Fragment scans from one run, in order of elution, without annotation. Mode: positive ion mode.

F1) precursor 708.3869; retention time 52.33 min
<masses>420.1825 621.3738 623.1854 645.5110 646.7416 650.4550 663.4636 667.3994 690.5374 691.4976</masses>
<heights>2.3 100.0 2.9 2.3 2.1 3.9 41.5 12.9 6.0 5.6</heights>

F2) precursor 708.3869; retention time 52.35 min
<masses>184.1222 451.4043 567.5995 621.3348 624.0277 645.5889 648.0460 663.5555 664.5518 667.2554 673.1006 690.3866 691.3749</masses>
<heights>3.5 2.0 2.7 100.0 3.5 3.9 2.5 43.8 2.0 18.1 3.3 6.6 3.7</heights>

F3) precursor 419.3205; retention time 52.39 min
<masses>85.1091 113.1464 127.0902 141.0855 149.1213 261.0953 275.0714 279.1320 289.1285 293.1263 307.2371</masses>
<heights>29.1 8.2 77.6 9.7 6.0 12.2 100.0 3.8 13.1 29.2 2.8</heights>

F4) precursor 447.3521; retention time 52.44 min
<masses>133.0158 141.1337 149.0360 177.1415 195.1625 289.0990 307.2700 335.2617 363.3181 385.4016 387.3672 403.4467 411.4393 429.4029 430.5089 431.2070 439.2071</masses>
<heights>3.6 63.4 6.8 3.0 18.7 100.0 35.3 3.6 2.7 3.0 2.1 5.7 4.0 23.4 6.9 13.8 3.1</heights>

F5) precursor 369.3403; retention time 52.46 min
<masses>113.0618 147.0887 161.1910 197.1909 203.2212 219.2319 229.2314 257.1903 287.1418 295.1426 297.2972 309.3318 313.2914 327.1061 328.1921 333.3768 351.3386 352.3313</masses>
<heights>100.0 2.8 6.7 3.3 3.9 3.1 4.4 3.6 3.1 3.8 10.3 4.9 3.9 12.7 3.2 4.1 81.9 10.0</heights>

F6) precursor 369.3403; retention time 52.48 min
<masses>113.0417 147.0744 149.1189 165.2032 177.1667 233.2711 241.1813 243.2163 281.2580 285.1313 287.2206 297.2309 313.2363 324.3545 327.1112 333.2542 351.3480 352.3125</masses>
<heights>100.0 3.0 2.6 3.5 3.1 3.9 3.1 4.4 3.0 3.7 3.6 8.5 4.5 5.2 15.1 5.2 63.7 7.2</heights>

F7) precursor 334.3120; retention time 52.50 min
<masses>155.0019 170.8544 191.1976 204.1894 221.1852 223.1306 243.1706 246.2880 257.2243 259.1657 263.2730 274.3071 278.2338 279.1327 289.2278 292.1728 316.2468 317.2360</masses>
<heights>20.0 12.9 10.8 11.0 12.9 8.3 11.1 9.5 11.3 8.0 10.4 9.8 16.0 30.8 30.6 13.9 100.0 43.6</heights>

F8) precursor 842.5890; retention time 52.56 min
<masses>407.3453 419.4125 495.5498 577.6844 587.7985 599.8108 731.2672 757.4855 779.2794 783.2979 784.6979 806.3347 808.1770 811.4286 822.3425 823.8663 824.7650 825.6998</masses>
<heights>10.9 11.7 14.0 9.7 11.9 16.2 15.6 12.8 29.1 19.1 11.7 12.3 13.9 10.3 9.9 23.7 100.0 38.6</heights>

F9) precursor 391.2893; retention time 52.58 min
<masses>113.1524 149.0364 167.0159 195.2421 233.1130 247.1425 251.1885 261.0828 275.1372 277.7417 279.1571 289.2110 305.2853 307.1685 331.3381 361.1739 373.3373 374.1434</masses>
<heights>31.8 100.0 18.9 4.2 14.4 3.4 8.7 17.4 3.5 2.1 96.9 8.8 2.0 2.2 2.7 2.4 16.5 3.5</heights>

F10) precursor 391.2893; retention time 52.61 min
<masses>113.0805 141.1612 148.9239 167.0297 176.9601 232.9933 251.0747 261.0291 279.0953 289.1474 355.3744 373.2884</masses>
<heights>26.6 5.8 81.9 22.0 2.5 8.1 2.8 24.1 100.0 6.0 2.1 16.6</heights>

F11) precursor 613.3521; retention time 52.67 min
<masses>195.0491 282.0959 283.2372 355.1646 356.1884 357.1912 358.1528 463.4616 531.5417 553.4368 556.5302 557.3804 558.4393 568.5681 578.4714 583.7839 595.3046 596.3581</masses>
<heights>13.5 7.2 9.1 12.7 35.7 30.4 49.4 9.1 6.8 15.6 27.1 100.0 7.0 8.6 9.2 7.5 28.8 57.8</heights>

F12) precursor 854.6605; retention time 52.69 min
<masses>291.1763 559.0227 571.6080 573.4470 577.5431 581.7102 595.6292 599.5325 613.6997 625.6383 668.2389 773.8208 795.6099 796.5460 798.5809 819.7272 836.5000 837.3514</masses>
<heights>21.7 19.6 30.9 50.1 44.7 28.4 32.6 80.3 26.0 25.2 22.1 22.2 19.6 22.6 35.3 39.9 62.8 100.0</heights>

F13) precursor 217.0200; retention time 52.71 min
<masses>97.0376 129.1423 137.1196 143.1783 151.0427 155.0770 157.9811 159.1943 161.1219 171.1882 173.1864 175.0957 175.9191 183.1656 185.1496 189.1042 199.0939 202.0713</masses>
<heights>3.5 7.4 7.1 8.3 25.5 74.1 7.9 8.4 19.3 23.4 71.8 8.2 7.4 9.7 19.9 22.9 100.0 4.8</heights>

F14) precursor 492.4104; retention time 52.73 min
<masses>141.1190 270.2446 271.2785 282.2505 289.2269 292.1773 366.2831 447.4224 456.4381 474.2676 475.4701 484.2864</masses>
<heights>2.5 97.3 8.6 2.7 2.2 6.6 2.5 100.0 3.1 16.5 8.1 2.9</heights>

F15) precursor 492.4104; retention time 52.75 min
<masses>270.2372 271.1682 289.3048 292.2459 366.3643 436.0678 439.2744 446.7784 447.4603 448.4873 456.3336 470.0352 474.3855 475.4638 483.4135 484.2084</masses>
<heights>100.0 8.6 2.4 4.5 3.8 4.4 3.0 11.7 94.1 3.8 2.7 2.3 21.2 3.0 3.7 3.8</heights>

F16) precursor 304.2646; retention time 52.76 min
<masses>97.1032 105.9545 107.0862 109.1022 121.1025 123.1181 135.1184 136.1220 149.1338 286.2192 304.2646</masses>
<heights>2.4 2.8 2.4 2.9 4.8 3.0 6.4 3.0 6.6 2.8 100.0</heights>

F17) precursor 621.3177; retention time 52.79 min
<masses>147.1184 159.0821 193.0433 213.1660 215.1453 223.0543 241.1977 243.1769 271.2086 279.1174 335.1807 377.0954 397.0638 433.1588 453.1279 509.1904 565.2539 621.3168</masses>
<heights>2.6 3.5 3.1 4.0 10.6 13.9 1.8 3.9 19.7 22.5 14.2 3.0 2.2 21.7 15.5 42.4 6.9 100.0</heights>

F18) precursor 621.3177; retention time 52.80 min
<masses>215.0878 241.1532 271.1954 279.0959 335.1389 433.1461 453.1401 509.2073 565.2450 565.8972</masses>
<heights>4.3 7.8 14.0 5.8 16.5 13.3 4.5 43.7 100.0 3.4</heights>

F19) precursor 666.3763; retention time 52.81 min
<masses>215.1454 223.0546 271.2089 279.1176 335.1807 433.1588 453.1277 509.1908 565.2544 621.3173</masses>
<heights>2.9 3.4 6.6 8.6 10.5 4.8 7.6 40.7 16.9 100.0</heights>

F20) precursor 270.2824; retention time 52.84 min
<masses>158.1557 270.2820</masses>
<heights>36.8 100.0</heights>

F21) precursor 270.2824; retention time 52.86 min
<masses>97.0605 98.0109 114.1317 158.0836 159.1473 172.0240 195.1948 210.2653 212.0841 215.1318 224.1922 228.0959 234.2827 238.1906 252.1763 253.0963 255.2697 261.1529</masses>
<heights>2.3 3.0 3.2 100.0 4.9 2.8 3.2 6.5 2.9 8.2 3.8 3.3 7.6 2.3 41.5 19.0 2.3 5.5</heights>

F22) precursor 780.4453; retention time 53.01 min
<masses>160.1937 184.1001 390.3324 507.5983 521.5260 523.5815 525.4860 535.6254 639.7828 645.7787 664.7351 694.6582 717.9441 720.2220 721.5477 745.9498 762.4574 763.5363</masses>
<heights>20.3 7.2 7.5 5.8 9.0 9.3 4.9 12.2 14.4 7.9 5.1 4.9 5.6 6.5 17.5 5.2 100.0 13.6</heights>

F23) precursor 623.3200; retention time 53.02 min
<masses>147.1183 148.1215 189.1653 190.1689 223.0545 245.0000 295.1132 296.1156 321.0321 377.0956 378.0984 379.0993 433.1583 434.1615 435.1643 510.1948 566.2578 623.3237</masses>
<heights>3.3 1.9 1.3 0.9 0.7 2.1 1.4 1.5 1.0 2.1 2.9 0.8 14.3 24.1 10.6 0.7 1.0 100.0</heights>

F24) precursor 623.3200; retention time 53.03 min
<masses>279.1566 296.1567 321.0803 336.2136 351.2358 352.2403 377.1679 378.1426 433.2112 434.2123 435.2445 453.2348 454.2455 509.3492 510.2703 511.2593 566.3735 567.3624</masses>
<heights>4.2 4.4 4.8 4.4 5.1 6.1 10.7 9.8 60.1 100.0 24.5 5.0 7.9 6.8 17.8 14.1 28.0 36.9</heights>

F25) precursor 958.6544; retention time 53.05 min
<masses>279.2729 621.4205 662.7974 688.2789 715.9518 731.6163 758.8912 840.2384 917.3480 923.8733 926.2567 941.3274</masses>
<heights>4.6 100.0 8.0 9.2 2.5 9.3 2.3 4.5 7.3 11.6 2.8 3.9</heights>

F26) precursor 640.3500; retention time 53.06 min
<masses>387.1896 388.2758 433.2199 434.2313 584.3807 622.7224 623.4093</masses>
<heights>2.6 2.2 8.0 10.2 9.1 13.3 100.0</heights>

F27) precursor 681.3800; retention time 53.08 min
<masses>478.4925 604.4266 621.3207 622.3429 623.2955 627.1725 628.4844 646.2455 662.9883 663.6371</masses>
<heights>2.3 2.1 16.3 100.0 2.6 2.1 2.4 5.8 2.5 5.9</heights>

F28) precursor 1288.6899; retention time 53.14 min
<masses>629.7284 666.2573 668.3663 683.3412 684.3025 685.3673 955.2151 1009.3563 1079.7382 1174.0408 1231.0753</masses>
<heights>14.3 5.1 8.1 31.2 100.0 16.8 13.3 13.1 6.3 7.4 7.6</heights>

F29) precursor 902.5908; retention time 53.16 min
<masses>412.2574 418.2954 427.4281 509.5129 601.5232 603.6588 605.7261 631.7134 643.4285 739.6809 808.3229 817.4452 818.5269 828.6372 843.2242 876.2808 884.8572 885.8519</masses>
<heights>4.3 4.6 3.5 3.4 6.7 100.0 10.4 3.3 5.6 3.4 6.3 9.6 3.7 3.0 6.8 3.6 21.1 72.6</heights>

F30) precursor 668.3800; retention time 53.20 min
<masses>223.0539 271.2084 272.2119 279.1169 280.1205 335.1801 336.1840 337.1861 434.1610 435.1641 454.1299 455.1338 510.1943 511.1962 566.2554 567.2598 622.3196 623.3232</masses>
<heights>4.0 2.9 3.7 4.8 5.5 2.9 5.0 3.1 4.7 4.4 4.8 6.1 18.6 28.9 3.6 9.7 12.2 100.0</heights>

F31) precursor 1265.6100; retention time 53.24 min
<masses>643.3544 644.3820 645.3627</masses>
<heights>46.5 100.0 46.2</heights>

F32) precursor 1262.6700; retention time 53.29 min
<masses>295.0876 395.0438 759.8428 803.5911 843.1254 951.0674 952.0842 1010.7196 1035.4286 1037.8232 1057.4889 1205.7310 1226.4937 1244.7729</masses>
<heights>5.6 5.3 9.7 13.4 8.4 22.3 34.0 6.4 6.6 10.7 100.0 11.1 5.9 7.2</heights>

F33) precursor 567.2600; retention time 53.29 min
<masses>159.0821 215.1451 216.1486 217.1519 223.0540 224.0576 271.2084 272.2120 273.2146 279.1169 280.1209 281.1228 378.0982 379.1005 455.1325 510.1919 511.1961 567.2598</masses>
<heights>12.3 18.7 17.2 12.7 24.3 18.2 16.1 29.1 25.6 12.4 22.0 17.4 18.1 15.1 23.4 13.7 47.2 100.0</heights>

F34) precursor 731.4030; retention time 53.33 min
<masses>184.2117 493.7972 503.4392 590.6497 595.3663 617.2799 621.3644 643.4701 646.1932 647.2826 672.8608 687.4990 689.9752 712.9749 713.7087 714.7369 719.5055 723.4559</masses>
<heights>22.7 15.6 14.5 13.4 18.6 29.1 25.5 31.2 15.0 20.9 15.3 21.8 25.0 18.8 100.0 15.9 40.4 13.8</heights>

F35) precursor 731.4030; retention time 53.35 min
<masses>184.1515 347.6926 444.5084 458.4418 562.6050 585.7714 616.4182 622.1029 670.4294 671.6156 673.6898 675.2335 687.2369 690.5431 695.7291 712.7761 713.7301 714.6155</masses>
<heights>41.3 35.6 26.5 26.4 42.5 24.1 30.9 27.5 30.4 45.7 29.9 25.1 43.7 33.2 26.9 58.6 100.0 81.3</heights>

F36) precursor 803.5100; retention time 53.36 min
<masses>182.1901 203.1393 219.0994 220.1648 221.2325 311.3680 617.3135 621.3456 643.4842 730.3418 740.8296 743.3800 750.5636 767.8179 768.6174 784.7534 785.7413 786.5333</masses>
<heights>27.2 13.4 100.0 59.9 13.1 9.3 6.8 11.3 12.5 24.7 10.5 9.0 11.9 13.8 6.7 10.9 38.7 38.6</heights>

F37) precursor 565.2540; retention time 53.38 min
<masses>159.0820 193.0430 213.1653 215.1451 223.0542 231.0810 241.0650 243.1772 271.2084 279.1172 297.1285 321.0290 335.1797 377.0951 397.0646 453.1277 509.1903 565.2537</masses>
<heights>12.0 6.9 8.1 37.7 63.1 4.3 8.4 6.7 43.0 65.0 6.5 3.3 22.3 18.5 8.8 53.8 100.0 66.3</heights>

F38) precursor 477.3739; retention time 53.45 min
<masses>169.0554 181.1104 225.0183 238.0458 360.9780 365.2315 386.7319 418.2570 419.3376 421.4101 431.3811 432.3148 441.3185 443.0356 449.4733 459.2948 460.3261 468.9267</masses>
<heights>9.1 9.8 24.5 9.1 4.4 6.7 5.1 6.0 12.5 4.7 9.4 26.0 11.3 5.7 14.0 100.0 33.9 6.1</heights>

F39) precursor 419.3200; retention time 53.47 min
<masses>113.1530 127.1009 141.1140 149.0421 261.0690 275.0645 279.1421 289.2520 293.1544 307.2148</masses>
<heights>5.3 60.1 9.3 8.9 19.7 100.0 3.2 13.0 18.1 3.4</heights>

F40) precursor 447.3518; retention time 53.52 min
<masses>85.0866 141.0855 149.0233 195.1568 279.1322 289.1880 307.2228 335.0454 341.3979 429.4070 430.3952 431.1704 438.8354</masses>
<heights>18.7 74.4 6.9 8.6 2.3 100.0 39.4 3.6 3.7 14.7 8.2 8.1 2.7</heights>

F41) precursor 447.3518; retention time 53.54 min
<masses>83.0824 141.0493 148.9796 195.1560 287.7860 289.1313 307.1609 335.2907 341.3993 405.3109 411.3261 429.4966 430.9051 438.9233</masses>
<heights>2.9 81.2 5.9 7.9 4.1 100.0 37.6 3.4 3.2 3.6 2.2 17.7 21.6 3.4</heights>

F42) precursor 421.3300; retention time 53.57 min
<masses>86.0639 127.0905 128.1553 149.0603 183.0721 262.1618 263.2223 275.0549 276.0933 277.1757 290.2028 291.1610 293.1733 294.1841 295.1599 309.1754 403.3160 404.2883</masses>
<heights>16.2 88.5 52.8 14.7 14.2 15.9 18.9 48.2 100.0 93.9 23.8 22.7 17.2 19.5 54.4 37.4 92.2 15.2</heights>

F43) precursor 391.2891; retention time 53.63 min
<masses>71.0815 85.1049 99.0310 113.0724 141.0646 148.9688 167.0310 195.1301 232.9388 251.1994 261.0247 275.1773 279.1049 289.2045 307.0316 355.4296 373.3256 374.3772</masses>
<heights>17.2 5.7 3.0 29.3 5.6 80.5 18.3 4.0 6.8 2.9 28.5 3.1 100.0 4.5 4.5 3.2 20.1 2.9</heights>

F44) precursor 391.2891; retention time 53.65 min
<masses>113.0780 148.9917 166.9337 195.1026 233.1177 247.2213 251.1131 261.0241 275.2143 279.0955 289.2054 331.2739 333.1310 335.2635 349.2328 355.3561 373.2772 374.1902</masses>
<heights>33.9 92.8 24.9 8.1 19.2 6.8 4.9 21.8 3.1 100.0 11.8 3.8 3.3 3.4 3.3 4.7 34.5 8.1</heights>

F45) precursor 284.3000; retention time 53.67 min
<masses>127.1104 158.0898 170.1530 172.1782 178.2051 187.0608 222.9614 227.2365 239.1544 242.2209 247.2607 248.2708 249.2896 252.2755 256.2486 266.2608 267.2851 268.1067</masses>
<heights>6.5 57.4 6.1 9.3 8.8 5.2 12.8 4.0 7.0 7.8 4.6 4.8 42.0 5.4 45.3 45.8 100.0 4.5</heights>

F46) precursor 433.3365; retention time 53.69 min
<masses>98.9854 147.1182 149.0249 189.1656 208.9556 210.9523 223.0553 239.0015 245.0003 279.1181 320.9200 321.0313 322.9195 377.0958</masses>
<heights>100.0 11.9 12.3 2.5 13.2 18.9 3.5 2.1 23.8 3.9 2.6 9.8 2.3 22.1</heights>

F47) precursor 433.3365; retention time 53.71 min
<masses>85.0926 99.1092 127.1306 141.1496 149.0468 208.9508 210.9012 275.2178 279.1067 289.0765 293.0879 307.1353 318.9846 320.8597 322.8578 377.1341 415.4075 416.3210</masses>
<heights>28.4 8.4 42.8 23.7 14.9 8.5 9.3 53.8 20.8 35.1 85.5 44.8 8.8 100.0 59.7 73.6 37.4 10.6</heights>

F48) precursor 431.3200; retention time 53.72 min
<masses>98.9853 125.1338 149.0249 208.9553 210.9521 311.2974 312.2998 318.9250 320.9228 343.0193 361.0307 413.0808</masses>
<heights>100.0 2.5 4.6 38.0 19.1 3.9 2.2 2.7 5.8 2.3 7.8 10.0</heights>

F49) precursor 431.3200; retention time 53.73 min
<masses>99.1186 125.1183 141.0816 209.0012 210.9393 273.1230 289.0619 291.1991 293.0668 307.2502 311.2840 318.9097 319.9723 320.9185 321.9263 343.0131 413.1847 414.1924</masses>
<heights>6.6 41.9 17.6 9.9 6.4 16.2 21.6 8.5 7.0 41.5 8.8 64.7 8.1 100.0 7.2 19.4 40.1 10.7</heights>

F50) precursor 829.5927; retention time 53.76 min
<masses>203.1552 209.0269 219.1979 310.0324 523.9528 551.7120 571.5801 573.4904 657.2072 671.0624 745.4692 770.5016 784.6680 793.6082 811.6614 812.6140 819.1259 820.9128</masses>
<heights>9.6 11.4 100.0 10.5 9.1 11.3 16.1 25.5 14.6 18.2 11.3 13.9 24.7 10.8 53.1 25.0 9.6 12.6</heights>

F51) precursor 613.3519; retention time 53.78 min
<masses>195.0458 340.0396 345.1178 355.1913 356.0928 357.0983 358.0838 501.3589 528.4821 548.4991 550.5529 556.5297 557.3569 568.2424 594.8000 595.4532 596.5076 605.0505</masses>
<heights>10.3 9.9 17.4 13.1 24.7 29.7 20.0 7.1 5.3 5.6 8.3 30.3 100.0 4.8 17.8 28.1 29.5 7.1</heights>

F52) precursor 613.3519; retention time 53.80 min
<masses>281.1316 309.1553 345.1901 355.1740 356.1913 357.1106 358.1363 401.3102 501.4269 555.0745 555.7352 556.4424 557.4299 577.3739 594.8129 595.6367 596.4586 601.4935</masses>
<heights>5.8 8.0 8.4 5.6 27.5 30.9 31.0 6.0 8.0 5.9 5.6 26.2 100.0 6.2 7.7 35.6 12.1 5.5</heights>

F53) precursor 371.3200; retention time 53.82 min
<masses>111.0772 128.9665 146.9672 195.0718 241.1790 259.1202 265.2162 268.7163 287.0922 294.9979 311.0537 328.9716 330.0840 353.1136 355.0142</masses>
<heights>7.2 34.3 26.2 13.3 31.1 100.0 2.6 4.4 2.5 5.4 10.0 72.1 4.0 19.3 97.9</heights>

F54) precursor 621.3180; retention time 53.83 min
<masses>147.1184 159.0821 193.0432 213.1659 215.1452 223.0542 243.1769 244.9992 271.2085 279.1173 297.1280 335.1804 377.0948 433.1586 453.1272 509.1903 565.2535 621.3165</masses>
<heights>2.7 3.6 2.7 4.6 11.3 12.1 4.1 1.7 20.5 21.6 1.7 13.2 3.5 22.3 15.0 38.5 5.6 100.0</heights>

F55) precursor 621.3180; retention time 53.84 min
<masses>215.1760 241.1532 243.1472 271.1618 279.0842 335.1896 433.1678 453.1423 509.1962 564.5859 565.2762</masses>
<heights>3.9 8.3 2.2 14.8 5.4 18.6 14.3 3.6 44.5 4.4 100.0</heights>

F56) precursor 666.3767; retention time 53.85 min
<masses>215.1451 223.0540 271.2083 279.1173 335.1804 433.1578 453.1274 509.1903 565.2537 621.3165</masses>
<heights>2.1 3.6 6.5 8.2 10.4 4.4 7.2 38.4 16.0 100.0</heights>

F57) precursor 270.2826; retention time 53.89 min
<masses>158.1558 270.2823</masses>
<heights>36.5 100.0</heights>

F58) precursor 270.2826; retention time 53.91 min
<masses>158.0820 158.9010 182.2365 195.8095 198.1857 210.0858 212.1848 228.0866 238.2659 240.2813 252.3028 253.2193</masses>
<heights>100.0 9.3 4.5 3.1 2.3 3.8 2.1 2.4 3.1 2.6 19.8 16.1</heights>

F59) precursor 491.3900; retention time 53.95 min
<masses>248.2640 255.2558 270.2288 301.2628 341.1015 349.3572 379.4090 403.2736 431.3285 433.3389 449.2417 455.1448 455.9337 463.3676 473.4009 474.2509 482.3147 482.9662</masses>
<heights>3.8 6.4 97.5 4.9 3.9 5.3 11.5 7.7 10.2 10.3 3.8 14.6 4.6 5.1 100.0 23.7 6.5 16.4</heights>

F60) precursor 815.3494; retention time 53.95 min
<masses>95.9705 116.9691 184.0752 195.0379 219.1766 228.0394 319.0503 651.4882</masses>
<heights>3.9 34.4 36.5 100.0 7.1 4.7 4.1 4.0</heights>

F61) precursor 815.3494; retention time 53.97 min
<masses>184.0676 194.9706 219.1501 560.6323 573.6174 630.1703 656.0909 657.0206 658.5378 685.9712 686.5872 730.9545 755.3691 756.2699 757.6156 796.7533 797.7413 798.7163</masses>
<heights>6.4 100.0 6.8 6.6 11.0 9.7 13.7 5.6 18.7 8.5 28.9 7.3 8.1 7.7 7.6 7.9 43.1 9.3</heights>

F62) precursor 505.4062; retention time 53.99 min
<masses>225.2577 283.1052 309.0511 329.3671 370.2561 437.8658 441.4411 445.4435 461.3735 469.3216 470.3550 473.4076 475.2364 487.4846 488.4043 489.2740 496.7958 497.5636</masses>
<heights>5.3 10.8 5.4 5.4 8.5 6.3 14.7 25.3 7.2 17.2 10.1 9.8 12.0 100.0 80.4 5.5 25.6 13.5</heights>

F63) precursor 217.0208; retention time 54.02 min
<masses>82.0973 97.0990 111.1146 118.9228 130.9356 133.0840 135.1228 147.1012 155.1001 157.9389 173.1550 175.0527 175.9353 189.0837 199.1502 200.1392</masses>
<heights>6.0 8.6 13.7 4.3 16.3 31.8 8.5 13.2 100.0 4.5 40.9 10.5 9.8 16.9 90.0 7.3</heights>

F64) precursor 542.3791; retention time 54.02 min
<masses>93.0432 96.0206 101.0608 214.9877 225.0100 230.9844 243.0197 253.0410 255.0562 259.0149 271.0162 271.0509 462.1554</masses>
<heights>3.0 3.3 4.0 6.1 5.1 3.4 100.0 11.1 14.7 27.3 2.9 66.7 2.8</heights>

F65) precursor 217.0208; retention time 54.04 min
<masses>94.1095 95.0186 123.1608 125.0792 133.0910 137.0168 147.0460 155.1551 157.1299 158.1259 159.1296 161.1344 173.1335 175.1259 181.1110 185.1308 199.1422</masses>
<heights>5.8 5.9 14.2 9.8 11.3 16.8 44.8 89.0 37.0 18.3 6.8 20.6 67.5 29.2 32.6 21.0 100.0</heights>

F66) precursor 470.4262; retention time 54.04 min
<masses>106.0876 227.2034 270.2457 288.2559 300.9144 330.1805</masses>
<heights>4.3 7.5 100.0 12.0 2.8 2.2</heights>

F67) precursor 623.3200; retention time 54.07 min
<masses>147.1183 148.1217 189.1653 239.0500 244.9999 246.0034 295.1139 296.1157 321.0316 322.0394 377.0949 378.0991 433.1588 434.1618 435.1642 510.1928 566.2628 623.3238</masses>
<heights>3.1 1.8 0.7 0.6 2.4 0.6 1.4 1.0 1.0 0.6 1.9 2.2 10.2 19.0 10.0 0.8 0.7 100.0</heights>

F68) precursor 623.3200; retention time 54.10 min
<masses>241.2334 271.1896 272.1873 273.2473 335.1725 336.1566 337.1970 361.1173 417.1724 433.1610 434.1635 435.1909 509.2502 510.2397 511.2507 566.3045 567.2898 605.5865</masses>
<heights>5.7 5.8 7.4 3.8 5.5 8.6 7.6 7.8 70.8 18.9 26.0 9.9 4.1 20.3 39.4 27.8 100.0 4.1</heights>

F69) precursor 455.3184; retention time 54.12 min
<masses>171.1495 173.0834 185.1093 233.1754 315.1909 329.2169 372.1813 395.2323 397.2780 398.1636 399.0867 419.3510 437.3625 438.4182</masses>
<heights>4.9 3.8 8.1 4.3 100.0 83.3 3.4 5.4 5.0 6.1 8.9 5.1 54.4 11.5</heights>

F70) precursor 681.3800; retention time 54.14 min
<masses>397.3406 423.3563 465.7928 511.2498 549.3061 596.8584 616.3091 620.0219 621.3301 622.3199 623.6347 628.3536 646.4643 649.7747 654.3087 663.4797 665.3387 672.8552</masses>
<heights>18.3 16.7 15.3 20.9 23.8 19.1 28.2 18.5 34.4 93.5 28.1 44.5 45.0 25.5 17.5 100.0 15.4 39.6</heights>

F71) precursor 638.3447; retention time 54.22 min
<masses>91.9116 192.2063 253.9347 295.1052 370.7287 393.0859 470.4050 486.6639 525.1901 526.1861 581.2531 582.2529 623.7351</masses>
<heights>5.7 6.0 5.9 6.2 5.3 8.0 5.6 6.1 8.1 21.4 15.5 100.0 5.8</heights>

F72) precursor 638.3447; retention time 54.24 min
<masses>581.2128 582.2877 583.0404 585.2145 593.5764 602.5033 603.5403 620.5290 621.4042 629.4319</masses>
<heights>13.0 68.4 3.6 2.8 2.6 2.3 3.0 7.9 100.0 2.9</heights>

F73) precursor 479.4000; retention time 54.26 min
<masses>237.1977 255.2780 407.6749 419.4993 433.3095 434.3757 451.6581 461.5284 462.4227</masses>
<heights>2.7 3.0 3.3 2.1 19.3 100.0 2.2 25.9 5.8</heights>

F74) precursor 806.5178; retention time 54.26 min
<masses>152.0082 184.0755 219.1764 241.1590 370.1778 588.3475 806.5160</masses>
<heights>5.5 5.7 3.7 3.6 21.2 14.4 100.0</heights>

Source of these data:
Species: Mus musculus
MS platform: LTQ Orbitrap Velos
Study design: Lipidomics of mouse dendritic cells infected with wild-type West Nile virus (NY strain), compared with mock-inoculated and untreated cells. Cells were sampled over a time course from 0 to 24 hours with two biological replicates per condition.
Preparation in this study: Lipid extraction from about 2x10^5 dendritic cells; LC-MS in positive ion mode on an LTQ Orbitrap Velos.
Run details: treatment: West Nile virus wild type (WNV-NY); method: lipidomics, positive mode, LTQ Orbitrap Velos; material: dendritic cells; time: 8 h
Data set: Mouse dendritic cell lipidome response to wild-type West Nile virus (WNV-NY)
